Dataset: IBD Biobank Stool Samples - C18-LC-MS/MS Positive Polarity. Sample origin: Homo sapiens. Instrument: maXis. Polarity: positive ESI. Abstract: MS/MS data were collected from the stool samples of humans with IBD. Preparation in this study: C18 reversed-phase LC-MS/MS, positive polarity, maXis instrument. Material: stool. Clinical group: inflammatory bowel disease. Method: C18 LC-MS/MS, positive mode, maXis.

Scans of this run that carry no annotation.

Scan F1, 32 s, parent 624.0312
331.9539:23 393.9693:35 415.9717:22 455.9867:27 475.9933:25 477.9883:49 540.0051:105 558.0151:43 622.0291:999 624.0321:21

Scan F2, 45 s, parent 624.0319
393.9696:22 455.9861:23 475.9930:26 477.9872:45 540.0044:115 558.0153:31 622.0292:999 624.0319:24

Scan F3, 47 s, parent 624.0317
393.9691:30 455.9863:24 475.9928:26 477.9872:48 540.0046:110 558.0151:39 622.0289:999 624.0316:21

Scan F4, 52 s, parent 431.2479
127.0834:187 130.0464:170 146.0607:186 147.0609:196 155.0795:361 164.0314:175 171.1116:999 171.1483:242 174.0001:222 183.1116:174 183.1482:605 187.1413:172 199.1082:805 202.0877:194 205.1045:193 211.1423:361 242.1506:272 330.2017:210

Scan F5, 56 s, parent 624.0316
393.9706:31 413.9751:21 415.9717:21 455.9857:28 475.9917:28 477.9878:54 540.0043:143 558.0146:44 622.0287:999 624.0300:24

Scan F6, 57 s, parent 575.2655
141.0664:121 173.1272:130 183.1098:101 185.0880:175 187.0699:240 188.0680:117 201.1205:96 203.1008:121 215.1382:999 216.1444:244 244.1251:322 245.1279:107 256.0907:193 274.1007:124 275.0998:98 302.1673:126 316.1103:108 353.1754:97

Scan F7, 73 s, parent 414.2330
115.9807:84 120.0776:107 129.0655:165 130.0630:107 136.0865:98 141.0658:108 152.0382:189 157.1325:128 169.0603:107 183.1463:142 185.1598:84 186.0881:111 214.1536:101 215.1391:128 229.1541:999 230.1564:114 272.1783:85 313.1996:100

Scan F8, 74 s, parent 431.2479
130.0505:163 132.0977:156 153.1024:253 155.0807:165 155.1192:165 171.1125:999 172.1150:243 183.1482:828 184.1496:175 199.1067:778 200.1390:182 203.1039:162 211.1424:534 215.1359:272 233.1455:395 312.1911:210 330.2019:232 431.2474:318

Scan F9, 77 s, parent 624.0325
393.9689:27 455.9844:24 475.9918:24 477.9873:48 540.0048:115 558.0150:40 622.0289:999

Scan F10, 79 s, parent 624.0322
393.9694:31 455.9863:25 475.9931:27 477.9879:52 540.0042:111 558.0143:32 622.0294:999 624.0317:20

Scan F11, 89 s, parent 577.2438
132.1027:171 143.1201:166 145.0650:311 159.0767:487 174.1340:203 187.0701:813 188.0988:250 240.9309:176 248.1374:193 256.0919:193 260.0872:999 261.0915:291 274.0992:230 304.1494:174 313.1121:267 395.2020:171 428.1704:255 446.1447:189

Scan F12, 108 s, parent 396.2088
119.0483:57 120.0796:93 136.0754:999 147.0617:55 187.1054:178 191.0833:62 203.1018:66 215.1378:73 217.1465:60 219.1482:54 233.0910:81 233.1577:59 243.9423:58 249.1566:211 250.1234:67 277.1595:69 307.1326:62 393.9740:62

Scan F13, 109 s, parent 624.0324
331.9528:20 393.9691:30 413.9763:22 455.9850:27 475.9937:35 477.9880:49 540.0048:124 558.0146:36 622.0293:999 624.0316:25

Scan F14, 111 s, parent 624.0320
393.9693:26 455.9852:26 475.9918:38 477.9878:46 540.0048:122 558.0149:37 622.0287:999 624.0311:23

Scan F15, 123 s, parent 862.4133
203.1018:999 213.0882:232 245.1863:594 286.1440:256 301.1892:239 329.1804:397 369.1695:258 412.2093:300 415.1936:256 440.2141:581 458.2220:304 541.2629:355 624.3008:585 642.3052:864 643.3047:403 660.3166:775 661.3212:283 862.4079:862

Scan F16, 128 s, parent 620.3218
269.9360:55 289.9429:54 291.9366:53 331.9521:117 333.9481:48 351.9588:106 353.9552:50 371.9634:52 373.9651:55 393.9695:217 413.9748:193 415.9695:146 455.9859:170 475.9925:226 477.9880:349 540.0047:999 541.0057:92 558.0145:354

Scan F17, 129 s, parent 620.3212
228.0967:55 274.9302:57 287.9472:54 289.9427:109 331.9526:128 333.9469:59 351.9585:70 353.9552:55 393.9683:233 413.9763:150 415.9693:158 455.9855:215 457.9795:56 475.9919:250 477.9875:440 540.0048:999 541.0064:105 558.0160:322

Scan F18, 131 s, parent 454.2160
110.0707:258 115.0883:230 117.0653:370 120.0794:358 136.0755:420 141.0629:229 145.0601:445 155.0801:225 170.0936:281 221.1272:230 222.1308:230 229.1505:276 231.1143:316 245.1128:999 287.1476:686 373.1770:281 384.1846:500 401.2131:806

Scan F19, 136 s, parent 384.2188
110.0661:410 120.0742:125 129.0966:144 130.0806:126 136.0690:118 147.1057:345 156.0690:347 157.1259:140 173.0836:294 185.1184:150 201.0774:285 215.1281:154 226.1429:155 227.0925:158 244.1537:999 245.1555:134 341.2016:799 342.2046:140

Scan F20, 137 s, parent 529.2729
143.1105:173 145.0905:51 155.0735:256 156.0755:46 167.0725:68 173.0844:78 187.0988:999 188.1021:102 201.1147:79 212.0928:551 213.0962:70 229.1069:43 230.1026:243 286.1248:47 297.1766:53 315.1879:249 316.1908:51 343.1814:58

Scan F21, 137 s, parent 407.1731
110.0667:35 116.0653:38 120.0751:480 121.0768:49 129.0962:34 136.0677:105 147.0697:39 157.0895:35 159.0847:105 170.0502:34 173.1199:46 177.0940:391 178.0950:32 185.0826:40 200.1313:40 203.0933:999 204.0968:103 272.1586:29

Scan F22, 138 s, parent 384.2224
102.0514:88 110.0672:111 126.0495:65 129.0976:136 130.0816:118 147.1069:239 156.0711:101 157.1272:173 173.0852:262 185.1209:112 201.0789:315 215.1303:82 226.1462:149 244.1560:999 245.1590:119 314.1589:72 341.2051:815 342.2072:128

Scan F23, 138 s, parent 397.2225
110.0670:999 112.0814:291 140.0766:264 143.1123:141 166.0536:217 173.1213:731 187.1002:351 187.1371:272 218.0827:176 252.1362:219 259.1219:161 277.1299:876 278.1374:141 294.1543:403 297.1664:268 326.1672:249 338.1703:146 343.1947:360

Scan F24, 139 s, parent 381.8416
102.0510:89 110.0657:77 126.0504:69 129.0974:203 130.0813:80 147.1071:238 156.0696:58 157.1275:149 173.0846:242 185.1209:136 201.0784:260 215.1301:98 226.1455:158 244.1558:999 245.1575:98 314.1570:74 341.2050:767 342.2070:167

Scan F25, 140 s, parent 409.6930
102.0511:150 110.0675:139 120.0768:598 130.0815:176 132.0766:191 143.0759:143 143.1134:216 147.1073:240 159.0867:999 160.0888:144 170.0543:137 173.0862:200 177.0960:329 203.0971:394 204.1006:133 274.1111:166 288.1610:223 333.1813:273

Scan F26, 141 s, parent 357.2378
110.0679:205 118.0812:205 129.0615:164 131.1152:291 156.0712:110 166.0550:99 166.0812:397 182.1215:182 183.1065:600 183.1437:99 208.0907:166 214.1473:116 215.1340:96 225.1148:207 228.1273:999 229.1116:550 242.1425:266 246.1357:183

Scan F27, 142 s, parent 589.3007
129.0611:82 159.1076:307 169.0916:82 171.0700:141 187.1013:466 201.1161:127 203.0955:526 215.1323:999 216.1349:261 229.1118:108 260.1299:257 270.1358:114 288.1285:198 302.1226:109 302.1610:156 304.1417:130 357.1652:161 389.1682:104

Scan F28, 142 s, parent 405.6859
110.0681:144 116.0670:198 120.0767:999 130.0611:128 136.0712:454 140.0776:127 142.0561:139 158.0867:170 175.1136:755 177.0963:349 184.0662:239 195.0340:142 200.0641:223 203.0966:333 244.1014:130 255.1374:466 272.0928:196 272.1623:863

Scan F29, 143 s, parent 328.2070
110.0653:57 120.0751:64 129.0952:59 136.0679:86 142.1173:39 169.1240:73 173.0824:37 183.1042:45 183.1411:177 184.1414:44 185.1561:85 187.1374:74 211.1323:61 215.1279:999 216.1316:105 229.1434:346 231.1589:74 239.1055:53

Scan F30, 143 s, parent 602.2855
169.1254:190 189.1129:273 196.1352:467 197.1190:999 214.1444:911 224.1284:250 225.1116:580 242.1383:421 254.1360:227 282.1313:204 351.1495:385 396.1673:304 397.1528:999 414.1797:193 468.1877:216 485.2107:195 584.2736:384 602.2868:222

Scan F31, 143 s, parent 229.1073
110.0651:291 112.0795:168 115.0491:271 116.0623:215 125.0656:170 129.0956:419 130.0584:999 130.0800:269 140.0414:206 142.0562:186 154.0561:253 157.0708:237 158.0878:587 159.0825:276 168.0745:193 181.1650:204 188.0589:204 205.0890:244

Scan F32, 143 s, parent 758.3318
215.1277:431 216.0874:578 255.0976:366 258.0972:537 273.1066:463 366.1206:439 383.1486:405 384.1357:577 397.1901:420 402.1411:396 512.1829:661 513.1711:955 513.2776:418 530.1938:651 625.2579:426 626.2530:689 643.2728:999 758.3300:843

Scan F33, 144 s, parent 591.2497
129.0594:131 130.0587:226 132.0738:62 153.0949:58 171.1049:72 187.0777:149 199.0981:93 203.0928:999 204.0958:128 243.0852:96 260.1258:467 261.1274:78 272.1109:97 286.1250:187 288.1199:566 289.1236:70 304.1346:289 389.1637:134

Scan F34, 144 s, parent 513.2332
143.0984:39 157.1120:194 167.0591:50 169.1098:90 185.1030:183 212.0737:42 215.1098:999 216.1129:136 225.0919:82 230.0823:38 253.0839:78 295.0879:251 296.0901:49 299.1314:127 311.1292:36 312.1130:73 329.1359:102 411.1299:48

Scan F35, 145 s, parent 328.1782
91.0439:35 110.0566:45 119.0318:65 120.0642:62 136.0568:251 169.1098:51 183.1230:145 185.1382:90 211.1139:34 213.1321:32 215.1093:999 216.1117:124 217.1132:25 224.0744:34 229.1230:112 231.1369:47 239.0830:40 254.0819:46

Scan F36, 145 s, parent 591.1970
129.0475:65 130.0470:168 159.0690:78 171.0894:82 187.0613:101 199.0793:89 203.0745:999 204.0765:65 243.0647:81 260.1025:468 261.1058:85 272.0865:105 286.0998:113 288.0941:408 289.0991:87 304.1089:238 389.1262:113 573.1869:54

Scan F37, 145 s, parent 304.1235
110.0562:106 115.0375:63 117.0409:69 130.0471:199 131.0506:25 132.0625:504 133.0662:61 142.0456:167 143.0514:53 144.0610:398 145.0635:47 146.0406:36 159.0695:999 160.0730:106 170.0367:286 171.0401:37 188.0441:86 287.0984:34

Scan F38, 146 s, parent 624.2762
126.0341:94 167.0897:37 195.0804:132 199.1472:52 203.0692:277 204.0723:22 227.1379:43 300.1065:672 301.1084:95 393.9050:21 397.1432:999 398.1453:212 399.1465:29 477.9106:31 539.9170:75 557.9241:25 621.9268:582

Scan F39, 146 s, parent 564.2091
110.0526:45 136.0531:351 137.0554:32 187.0769:999 187.1130:634 188.0790:101 188.1150:79 203.0686:107 204.0715:44 215.1034:251 216.1063:66 233.0898:58 234.0852:40 261.0793:64 300.1054:123 301.1084:31 350.1131:214 351.1167:40

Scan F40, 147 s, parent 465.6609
99.0390:118 129.0803:366 130.0425:107 132.0587:238 136.0524:153 153.0762:104 159.0644:462 169.1064:82 170.0316:110 171.0837:156 187.0545:380 215.1035:999 216.1061:175 230.0905:255 244.0525:86 258.0814:115 441.1361:91 459.1430:182

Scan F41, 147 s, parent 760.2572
101.0543:280 131.0598:112 159.0499:246 242.1093:95 286.0928:121 287.0878:999 288.0897:118 357.1167:139 397.1062:115 400.1518:268 414.1296:101 457.1643:115 474.1767:234 554.1622:84 572.1718:168 602.2140:85 643.1980:152 760.2573:211

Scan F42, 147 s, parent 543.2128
110.0602:390 166.0436:36 182.0619:38 195.0678:163 237.1105:58 279.1057:999 280.1082:150 306.0892:52 318.1590:37 324.0970:84 336.1685:193 337.1716:51 393.1833:51 439.1122:213 440.1154:45 482.1493:47 510.1414:130 522.2125:34

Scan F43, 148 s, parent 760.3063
101.0607:286 159.0596:252 176.0848:91 200.0831:111 214.1327:114 242.1252:92 286.1113:179 287.1056:999 288.1093:120 357.1398:231 397.1308:148 400.1769:252 457.1926:144 474.2057:181 572.2073:156 602.2522:121 643.2369:189 760.3066:215

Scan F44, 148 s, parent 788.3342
169.1156:328 186.0674:258 197.1084:448 254.1222:157 282.1172:257 284.1319:224 299.1402:407 316.1539:999 341.1463:127 403.1764:208 420.1441:220 437.1694:222 438.1527:183 455.1780:317 473.1853:238 669.2843:124 770.3251:186 788.3312:829

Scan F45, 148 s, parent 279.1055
103.0439:155 118.0520:22 120.0685:999 121.0715:103

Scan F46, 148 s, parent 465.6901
110.0601:204 120.0689:558 121.0705:178 129.0882:554 136.0619:565 153.0865:210 155.1034:162 159.0769:284 166.0693:174 167.0654:166 171.0935:203 187.0647:276 201.1011:189 203.0820:173 215.1174:999 226.0927:192 230.1050:429 261.0641:164

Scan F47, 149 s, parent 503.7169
112.0786:541 117.0577:786 120.0721:776 145.0500:980 171.0639:344 172.0602:420 188.0887:337 199.0933:758 221.1125:474 227.0865:915 229.1010:539 259.0852:415 287.1298:999 304.1543:322 344.1566:991 384.1597:262 483.2221:274 500.2463:614

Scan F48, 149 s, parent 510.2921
126.0451:31 136.0662:25 187.0946:796 188.0974:80 195.0985:40 199.1658:72 227.1584:43 284.1408:999 285.1431:136

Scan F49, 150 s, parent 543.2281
110.0634:229 120.0731:84 136.0660:154 166.0752:81 187.0958:135 195.0742:151 197.1147:89 200.1266:130 201.1092:85 215.1225:139 228.1168:107 229.1363:81 237.1167:90 279.1132:999 280.1154:128 336.1793:177 439.1247:162 510.1583:113

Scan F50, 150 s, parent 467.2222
120.0738:999 121.0770:80 159.0819:84 176.0965:690 177.0991:66 186.0802:139 187.1326:667 188.1355:63 197.1167:129 215.1251:166 219.1208:283 221.1152:669 222.1184:85 229.1414:75 231.0990:492 232.1014:83 249.1081:318 344.1751:69

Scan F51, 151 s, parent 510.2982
126.0469:42 136.0669:21 167.1074:23 187.0969:788 188.0998:70 195.1006:45 199.1679:81 227.1619:40 229.1404:29 284.1439:999 285.1462:133

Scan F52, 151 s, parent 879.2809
247.1126:265 256.1136:352 361.1329:999 362.1314:249 434.1270:723 462.1204:731 519.1411:726 558.2079:274 588.1572:393 614.2380:324 615.2437:307 633.1762:529 655.2537:725 731.1659:439 748.1919:886 749.1950:421 862.2563:423 879.2819:505

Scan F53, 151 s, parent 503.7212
102.0498:380 120.0734:869 129.0950:429 136.0678:649 156.0682:511 157.0887:392 159.0803:698 173.1178:733 187.0964:557 187.1328:577 199.0981:579 201.1103:999 227.0882:666 229.1029:828 243.1178:407 259.0878:535 287.1317:407 344.1578:473

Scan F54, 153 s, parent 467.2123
110.0616:184 120.0714:999 136.0645:175 147.1018:110 159.0792:176 173.1138:126 176.0919:535 187.1287:501 197.1125:120 201.1058:151 207.0959:363 215.1199:196 219.1162:164 221.1099:334 229.1357:662 231.0939:356 249.1030:190 254.0193:236

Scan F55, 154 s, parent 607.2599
130.0522:280 132.0670:163 144.0653:96 159.0759:729 170.0428:348 175.1022:142 187.0681:206 200.1238:270 227.1312:155 255.0824:88 255.1224:684 256.1254:85 272.1471:999 273.1507:208 283.1154:85 300.1400:191 385.2169:148 514.2435:115

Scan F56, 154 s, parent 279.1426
103.0443:173 120.0693:999 121.0718:105

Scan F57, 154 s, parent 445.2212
127.0739:71 129.0892:55 142.0715:160 159.0760:30 169.0799:63 173.1092:32 183.1316:30 185.1458:54 186.1035:31 187.0888:999 188.0917:72 215.0807:286 215.1168:173 216.0831:31 231.1463:166 240.1104:39 258.1201:26 372.1494:44

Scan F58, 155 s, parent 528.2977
183.1339:23 185.1505:395 186.1530:50 203.0869:999 204.0894:79 211.1269:29 213.1428:399 214.1457:49 316.1613:74 326.2177:21

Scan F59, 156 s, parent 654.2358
120.0715:169 182.1134:130 183.0984:237 200.1228:517 201.1065:319 203.0863:476 210.1060:133 212.0489:131 228.1154:909 229.0746:698 316.1607:131 323.1815:362 324.1668:161 329.1556:147 341.1910:999 342.1941:141 376.1305:400 454.2649:419

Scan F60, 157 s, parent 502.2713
143.1037:142 155.1011:290 159.0603:143 171.0948:589 173.1101:705 183.0931:155 185.1451:282 201.1021:230 212.1170:334 226.1312:237 228.1098:160 231.1460:352 240.1088:240 254.1232:999 272.1316:540 325.1894:488 353.1823:224 371.1890:180
